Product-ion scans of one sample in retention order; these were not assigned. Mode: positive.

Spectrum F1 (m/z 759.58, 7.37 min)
[150.93, 15.6]
[201.32, 16.2]
[259.21, 17.2]
[263.12, 21.5]
[369.10, 16.6]
[391.29, 100.0]
[392.28, 32.4]
[392.33, 15.9]
[650.76, 16.9]
[724.07, 18.2]

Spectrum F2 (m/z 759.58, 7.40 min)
[48.51, 16.8]
[151.06, 14.0]
[207.81, 14.6]
[391.28, 100.0]
[391.33, 14.9]
[392.29, 18.1]
[393.24, 16.2]
[393.31, 14.6]
[450.82, 14.3]
[757.48, 14.6]

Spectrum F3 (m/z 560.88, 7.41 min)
[82.47, 95.4]
[161.06, 100.0]
[162.95, 66.2]
[180.08, 80.0]
[242.91, 66.2]
[262.90, 66.2]
[266.07, 83.1]
[372.19, 67.7]
[375.15, 83.1]
[435.31, 76.9]

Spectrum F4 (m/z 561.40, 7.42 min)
[166.05, 20.5]
[225.11, 26.4]
[235.13, 24.5]
[288.92, 22.7]
[289.94, 20.9]
[350.90, 21.4]
[403.68, 20.5]
[515.34, 34.1]
[528.25, 25.0]
[561.40, 100.0]

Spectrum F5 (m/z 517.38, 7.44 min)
[109.10, 25.2]
[114.97, 25.2]
[154.58, 29.2]
[170.62, 25.7]
[183.09, 23.8]
[294.19, 24.3]
[319.05, 25.7]
[474.60, 23.3]
[517.37, 100.0]
[517.44, 23.3]

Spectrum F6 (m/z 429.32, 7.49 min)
[52.92, 14.9]
[152.11, 10.2]
[153.11, 12.0]
[158.96, 14.9]
[159.07, 10.8]
[212.16, 12.6]
[263.13, 12.6]
[291.15, 10.8]
[383.17, 10.8]
[429.32, 100.0]

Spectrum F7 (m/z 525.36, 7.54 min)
[252.88, 24.3]
[295.10, 27.1]
[297.25, 23.6]
[313.20, 26.4]
[364.31, 29.3]
[390.87, 40.0]
[476.40, 27.9]
[520.65, 22.9]
[525.35, 100.0]
[525.42, 27.1]

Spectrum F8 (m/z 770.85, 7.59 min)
[163.18, 24.5]
[189.06, 26.1]
[224.93, 24.5]
[226.95, 100.0]
[305.24, 26.1]
[362.93, 48.4]
[421.25, 30.3]
[539.29, 26.6]
[552.79, 27.7]
[711.60, 25.0]

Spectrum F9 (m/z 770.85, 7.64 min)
[80.60, 26.1]
[158.96, 73.9]
[191.13, 27.2]
[226.95, 100.0]
[271.06, 27.8]
[430.91, 26.1]
[462.81, 26.7]
[513.32, 28.3]
[527.81, 30.0]
[567.25, 25.6]

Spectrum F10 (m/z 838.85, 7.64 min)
[158.97, 46.6]
[226.95, 100.0]
[246.34, 27.8]
[251.11, 29.0]
[277.19, 32.4]
[294.93, 26.7]
[362.92, 33.0]
[495.78, 27.8]
[556.77, 31.2]
[814.23, 36.9]

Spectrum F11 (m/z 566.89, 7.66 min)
[88.87, 36.5]
[158.96, 46.8]
[226.95, 100.0]
[227.95, 39.7]
[231.10, 38.1]
[317.05, 42.1]
[317.22, 34.9]
[340.87, 34.9]
[406.24, 31.7]
[535.82, 37.3]

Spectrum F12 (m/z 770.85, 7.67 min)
[158.96, 58.8]
[195.11, 26.5]
[226.95, 100.0]
[253.15, 21.9]
[541.84, 22.3]
[547.13, 22.7]
[557.43, 25.2]
[601.43, 17.7]
[701.72, 23.1]
[768.39, 21.0]

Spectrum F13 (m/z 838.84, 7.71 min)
[79.88, 28.8]
[93.74, 35.3]
[158.96, 44.6]
[184.88, 25.5]
[226.95, 100.0]
[362.93, 78.3]
[379.21, 28.8]
[535.80, 28.8]
[536.15, 27.7]
[722.86, 26.6]

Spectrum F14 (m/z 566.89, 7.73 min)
[90.98, 31.2]
[158.96, 100.0]
[226.95, 59.0]
[271.12, 30.6]
[282.90, 31.9]
[288.20, 29.9]
[331.25, 29.9]
[467.33, 30.6]
[505.36, 36.8]
[564.36, 38.9]

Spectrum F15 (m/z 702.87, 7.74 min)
[158.96, 100.0]
[171.06, 37.6]
[226.95, 89.2]
[227.95, 51.6]
[309.16, 31.8]
[362.91, 38.8]
[608.71, 38.2]
[635.44, 37.6]
[699.46, 38.2]
[700.81, 37.6]

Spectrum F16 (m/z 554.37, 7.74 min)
[106.65, 13.8]
[170.96, 13.1]
[200.96, 16.3]
[330.89, 14.2]
[371.18, 19.7]
[423.03, 17.7]
[486.37, 15.2]
[511.92, 16.6]
[531.87, 17.0]
[554.37, 100.0]

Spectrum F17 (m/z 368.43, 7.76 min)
[114.23, 11.8]
[252.05, 21.3]
[263.13, 14.7]
[279.16, 11.0]
[288.13, 13.6]
[306.22, 8.8]
[323.20, 13.2]
[361.14, 16.5]
[368.43, 100.0]
[368.69, 15.1]

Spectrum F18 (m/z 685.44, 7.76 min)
[156.09, 29.5]
[168.87, 35.5]
[315.09, 27.3]
[395.23, 26.2]
[487.81, 28.4]
[527.79, 31.2]
[529.46, 25.1]
[608.66, 24.0]
[683.45, 41.5]
[685.43, 100.0]

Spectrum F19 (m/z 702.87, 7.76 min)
[139.01, 15.9]
[158.96, 41.4]
[173.11, 15.6]
[226.95, 100.0]
[289.08, 16.2]
[349.17, 15.6]
[452.81, 17.2]
[500.99, 16.9]
[604.01, 16.6]
[666.46, 16.2]

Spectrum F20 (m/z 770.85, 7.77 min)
[114.30, 44.0]
[131.95, 43.2]
[151.67, 38.4]
[158.97, 91.2]
[226.95, 100.0]
[332.90, 36.0]
[365.90, 44.0]
[382.85, 43.2]
[550.82, 46.4]
[624.88, 36.0]

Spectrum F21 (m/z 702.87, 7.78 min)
[53.77, 17.8]
[90.98, 17.8]
[129.99, 19.5]
[158.97, 24.0]
[226.95, 100.0]
[274.06, 16.7]
[349.32, 19.5]
[432.11, 16.7]
[532.73, 16.7]
[639.40, 16.4]

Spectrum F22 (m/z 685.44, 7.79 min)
[108.05, 24.4]
[181.13, 26.4]
[226.97, 23.8]
[293.18, 23.3]
[333.20, 22.3]
[377.24, 23.3]
[424.24, 31.1]
[463.82, 25.9]
[683.43, 28.5]
[685.43, 100.0]

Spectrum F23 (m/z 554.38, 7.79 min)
[106.41, 24.4]
[193.08, 24.4]
[233.04, 30.7]
[240.92, 27.8]
[368.22, 24.4]
[399.21, 24.4]
[447.29, 25.0]
[489.35, 25.6]
[520.31, 27.8]
[554.37, 100.0]

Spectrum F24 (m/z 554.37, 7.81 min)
[140.10, 18.6]
[211.09, 26.0]
[294.71, 24.7]
[447.29, 19.5]
[510.27, 20.8]
[520.58, 28.6]
[523.83, 22.9]
[552.19, 20.8]
[554.36, 100.0]
[554.42, 40.7]

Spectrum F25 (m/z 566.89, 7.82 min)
[99.04, 40.9]
[133.10, 36.5]
[158.96, 85.4]
[213.31, 35.8]
[225.04, 35.8]
[226.95, 100.0]
[230.93, 36.5]
[434.77, 38.0]
[436.79, 43.8]
[519.28, 38.0]

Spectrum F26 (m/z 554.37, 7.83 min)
[151.15, 23.8]
[216.92, 44.4]
[222.91, 24.9]
[307.18, 27.5]
[390.92, 24.3]
[428.01, 24.9]
[525.56, 24.3]
[551.34, 29.1]
[554.37, 100.0]
[554.49, 29.1]

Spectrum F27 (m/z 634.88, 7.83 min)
[104.46, 32.9]
[158.96, 34.2]
[226.95, 100.0]
[309.11, 31.6]
[337.25, 34.2]
[371.88, 32.9]
[392.87, 43.2]
[422.94, 43.9]
[538.78, 30.3]
[584.76, 30.3]

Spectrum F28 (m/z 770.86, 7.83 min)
[122.32, 30.1]
[158.96, 38.8]
[226.95, 100.0]
[226.99, 26.0]
[228.95, 28.8]
[275.19, 21.9]
[459.46, 23.3]
[648.76, 23.3]
[767.63, 22.4]
[768.84, 25.1]

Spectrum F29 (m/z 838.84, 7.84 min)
[158.96, 39.1]
[212.88, 26.4]
[226.95, 100.0]
[242.91, 26.9]
[277.13, 32.0]
[301.20, 25.9]
[362.92, 36.0]
[407.25, 36.0]
[603.41, 27.9]
[771.42, 30.5]

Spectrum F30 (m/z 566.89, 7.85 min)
[61.67, 20.7]
[90.98, 21.1]
[140.14, 21.1]
[155.91, 20.7]
[158.96, 59.1]
[178.98, 22.5]
[226.95, 100.0]
[237.16, 22.1]
[281.13, 26.8]
[536.27, 27.2]

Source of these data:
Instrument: maXis
Run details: run type: blank
Study: ICBG Stuffs Upload
